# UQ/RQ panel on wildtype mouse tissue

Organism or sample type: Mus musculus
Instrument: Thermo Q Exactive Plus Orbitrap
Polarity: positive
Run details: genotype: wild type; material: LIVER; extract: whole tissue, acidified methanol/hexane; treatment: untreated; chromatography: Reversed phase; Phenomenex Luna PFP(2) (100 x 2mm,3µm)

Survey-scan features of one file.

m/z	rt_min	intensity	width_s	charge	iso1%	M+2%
614.480	5.00	1.7e4	18	-	-	-
844.712	5.00	1.7e4	10	-	-	-
873.750	5.00	1.6e4	9	-	-	-
670.433	5.00	1.3e4	15	-	-	-
642.604	5.01	2.8e4	4	1	41	-
792.679	5.01	2.3e4	4	-	-	-
772.625	5.01	2.3e4	4	-	-	-
813.585	5.01	2.2e4	6	-	-	-
811.570	5.01	2.0e4	7	-	-	-
785.558	5.01	1.8e4	5	-	-	-
699.496	5.01	1.5e4	14	-	-	-
978.726	5.01	1.5e4	4	-	-	-
647.562	5.01	1.4e4	4	-	-	-
829.636	5.01	1.4e4	4	-	-	-
798.627	5.02	3.0e4	2	-	-	-
674.632	5.02	3.0e4	6	1	52	-
761.580	5.02	2.2e4	19	-	-	-
635.457	5.02	2.2e4	31	-	-	-
664.657	5.02	2.1e4	7	-	-	-
902.712	5.02	2.1e4	9	-	-	-
713.434	5.02	2.1e4	6	-	-	-
825.674	5.02	2.0e4	4	-	-	-
834.736	5.02	2.0e4	4	-	-	-
901.694	5.02	1.9e4	3	-	-	-
766.653	5.02	1.8e4	10	-	-	-
859.685	5.02	1.7e4	7	-	-	-
820.739	5.02	1.7e4	7	-	-	-
705.549	5.04	3.0e4	4	-	-	-
677.090	5.04	2.4e4	4	2	99	-
773.555	5.04	2.0e4	3	-	-	-
828.644	5.04	1.9e4	8	-	-	-
626.590	5.04	1.7e4	4	-	-	-
686.593	5.06	3.2e4	2	-	-	-
787.578	5.06	2.9e4	18	-	-	-
759.560	5.06	1.9e4	10	-	-	-
732.678	5.06	1.9e4	4	1	58	-
835.593	5.06	1.7e4	16	-	-	-
728.577	5.06	1.6e4	5	-	-	-
930.683	5.06	1.5e4	6	-	-	-
810.546	5.06	1.5e4	3	-	-	-
837.611	5.06	1.5e4	4	-	-	-
953.732	5.07	2.2e4	15	-	-	-
706.541	5.07	2.0e4	5	-	-	-
828.632	5.07	2.0e4	9	-	-	-
767.531	5.07	1.8e4	18	-	-	-
859.673	5.07	1.8e4	10	-	-	-
799.599	5.07	1.7e4	4	-	-	-
969.722	5.07	1.6e4	4	-	-	-
783.597	5.07	1.6e4	5	-	-	-
760.595	5.07	1.6e4	2	-	-	-
764.718	5.07	1.4e4	12	-	-	-
943.723	5.08	3.3e4	15	-	-	-
631.497	5.08	3.1e4	4	-	-	-
616.468	5.08	2.6e4	77	-	-	-
664.670	5.08	2.3e4	4	1	38	-
688.522	5.08	2.3e4	12	-	-	-
642.511	5.08	1.7e4	29	-	-	-
723.504	5.08	1.7e4	14	-	-	-
850.738	5.08	1.5e4	27	-	-	-
740.644	5.08	1.5e4	8	-	-	-
861.634	5.08	1.5e4	4	-	-	-
714.516	5.09	1.9e4	26	-	-	-
758.570	5.09	1.7e4	11	-	-	-
691.500	5.10	1.3e4	7	-	-	-
725.534	5.11	3.1e4	7	-	-	-
945.700	5.11	2.8e4	9	1	74	-
947.677	5.11	2.3e4	12	-	-	-
724.532	5.11	1.9e4	7	-	-	-
702.534	5.11	1.7e4	119	-	-	-
643.440	5.11	1.6e4	35	-	-	-
661.447	5.11	1.4e4	8	-	-	-
752.509	5.12	2.5e4	19	-	-	-
965.717	5.12	2.1e4	14	-	-	-
973.738	5.12	1.7e4	6	-	-	-
748.550	5.12	1.7e4	21	-	-	-
827.710	5.12	1.6e4	6	-	-	-
815.619	5.12	1.6e4	8	-	-	-
705.528	5.12	1.6e4	4	-	-	-
864.640	5.12	1.5e4	30	-	-	-
802.601	5.12	1.4e4	9	1	81	-
704.522	5.12	1.3e4	8	-	-	-
645.444	5.13	3.3e4	36	-	-	-
839.671	5.13	3.2e4	15	-	-	-
924.776	5.13	3.2e4	6	-	-	-
649.476	5.13	2.5e4	4	-	-	-
713.447	5.13	2.3e4	5	-	-	-
953.716	5.13	2.2e4	4	-	-	-
672.515	5.13	2.1e4	7	-	-	-
730.564	5.13	2.0e4	14	-	-	-
900.688	5.13	2.0e4	6	-	-	-
757.568	5.13	1.8e4	6	-	-	-
877.736	5.13	1.6e4	12	1	80	-
727.464	5.13	1.6e4	4	-	-	-
789.616	5.13	1.5e4	10	-	-	-
847.633	5.13	1.4e4	6	-	-	-
962.702	5.13	1.4e4	4	-	-	-
851.721	5.13	1.3e4	9	-	-	-
906.649	5.14	2.9e4	14	-	-	-
890.658	5.14	2.5e4	10	-	-	-
901.683	5.14	2.2e4	7	-	-	-
715.508	5.14	1.9e4	13	-	-	-
674.497	5.14	1.9e4	36	-	-	-
732.547	5.14	1.9e4	7	-	-	-
635.558	5.14	1.5e4	4	-	-	-
813.606	5.14	1.4e4	7	-	-	-
880.645	5.14	1.4e4	6	-	-	-
750.533	5.15	3.2e4	4	-	-	-
766.529	5.15	2.8e4	12	-	-	-
842.707	5.15	2.5e4	4	-	-	-
619.435	5.15	2.3e4	21	-	-	-
785.569	5.15	2.3e4	7	-	-	-
799.572	5.15	2.2e4	3	-	-	-
928.714	5.15	2.2e4	22	-	-	-
959.719	5.15	2.0e4	9	-	-	-
635.465	5.15	2.0e4	6	-	-	-
955.744	5.15	1.6e4	7	1	85	-
970.749	5.15	1.5e4	7	-	-	-
853.724	5.15	1.5e4	9	-	-	-
823.623	5.15	1.4e4	8	-	-	-
770.625	5.15	1.3e4	5	-	-	-
765.522	5.16	2.6e4	6	-	-	-
703.403	5.16	2.5e4	6	1	30	-
775.576	5.16	2.3e4	78	-	-	-
687.446	5.16	1.9e4	22	-	-	-
827.587	5.16	1.5e4	7	-	-	-
874.796	5.16	1.5e4	4	-	-	-
688.645	5.16	1.4e4	4	1	56	-
631.481	5.17	3.0e4	11	-	-	-
928.732	5.17	2.0e4	9	-	-	-
957.711	5.17	1.5e4	18	-	-	-
997.727	5.18	3.2e4	3	1	56	-
668.643	5.19	1.9e4	8	1	41	-
677.492	5.19	1.8e4	4	-	-	-
984.277	5.20	2.3e4	34	-	-	-
729.405	5.22	1.6e4	4	-	-	-
747.535	5.22	1.5e4	25	-	-	-
961.715	5.22	1.4e4	5	-	-	-
813.591	5.23	1.5e4	6	-	-	-
662.643	5.23	1.4e4	8	1	60	-
679.479	5.24	2.4e4	45	-	-	-
713.446	5.24	1.9e4	14	-	-	-
952.701	5.24	1.7e4	10	-	-	-
773.564	5.24	1.7e4	4	-	-	-
856.639	5.24	1.6e4	9	-	-	-
814.665	5.24	1.5e4	9	-	-	-
633.512	5.24	1.5e4	6	-	-	-
940.754	5.25	2.7e4	9	-	-	-
839.658	5.25	2.5e4	6	-	-	-
945.738	5.25	2.3e4	9	-	-	-
757.571	5.25	2.1e4	5	-	-	-
731.529	5.25	1.8e4	6	-	-	-
646.456	5.25	1.5e4	6	-	-	-
827.607	5.25	1.5e4	7	-	-	-
944.750	5.26	3.3e4	10	-	-	-
929.669	5.26	2.8e4	13	-	-	-
953.727	5.26	2.6e4	14	-	-	-
950.680	5.26	2.4e4	10	-	-	-
858.672	5.26	2.2e4	24	-	-	-
840.683	5.26	2.2e4	33	-	-	-
859.678	5.26	2.1e4	4	-	-	-
644.619	5.26	2.1e4	5	1	41	-
890.688	5.26	2.0e4	4	-	-	-
797.566	5.26	2.0e4	13	-	-	-
901.669	5.26	1.9e4	4	-	-	-
730.546	5.26	1.8e4	6	-	-	-
630.481	5.26	1.7e4	28	-	-	-
788.521	5.26	1.4e4	17	-	-	-
817.601	5.26	1.4e4	14	-	-	-
658.615	5.27	2.9e4	6	1	41	-
687.437	5.27	1.9e4	13	-	-	-
723.508	5.27	1.7e4	20	-	-	-
769.566	5.27	1.5e4	9	-	-	-
739.524	5.28	3.0e4	3	-	-	-
729.529	5.28	2.1e4	7	-	-	-
751.527	5.28	1.7e4	25	-	-	-
703.530	5.29	1.4e4	7	-	-	-
959.710	5.30	1.8e4	22	-	-	-
954.733	5.30	1.5e4	18	-	-	-
900.780	5.31	1.5e4	4	-	-	-
916.698	5.32	3.0e4	4	-	-	-
614.488	5.32	2.0e4	37	-	-	-
716.550	5.32	1.8e4	22	-	-	-
764.521	5.33	2.1e4	15	-	-	-
635.452	5.33	2.0e4	3	-	-	-
774.578	5.33	1.9e4	20	-	-	-
632.637	5.33	1.9e4	4	-	-	-
660.498	5.33	1.9e4	16	-	-	-
810.557	5.33	1.6e4	6	-	-	-
714.527	5.33	1.6e4	15	-	-	-
710.512	5.33	1.5e4	47	-	-	-
873.752	5.33	1.4e4	26	-	-	-
623.507	5.33	1.3e4	12	-	-	-
658.510	5.34	2.6e4	37	-	-	-
766.525	5.34	2.5e4	77	-	-	-
677.482	5.34	1.9e4	9	-	-	-
835.592	5.34	1.7e4	7	1	70	-
833.613	5.34	1.4e4	6	-	-	-
738.624	5.34	1.4e4	4	-	-	-
878.739	5.34	1.3e4	6	-	-	-
632.557	5.35	3.0e4	6	-	-	-
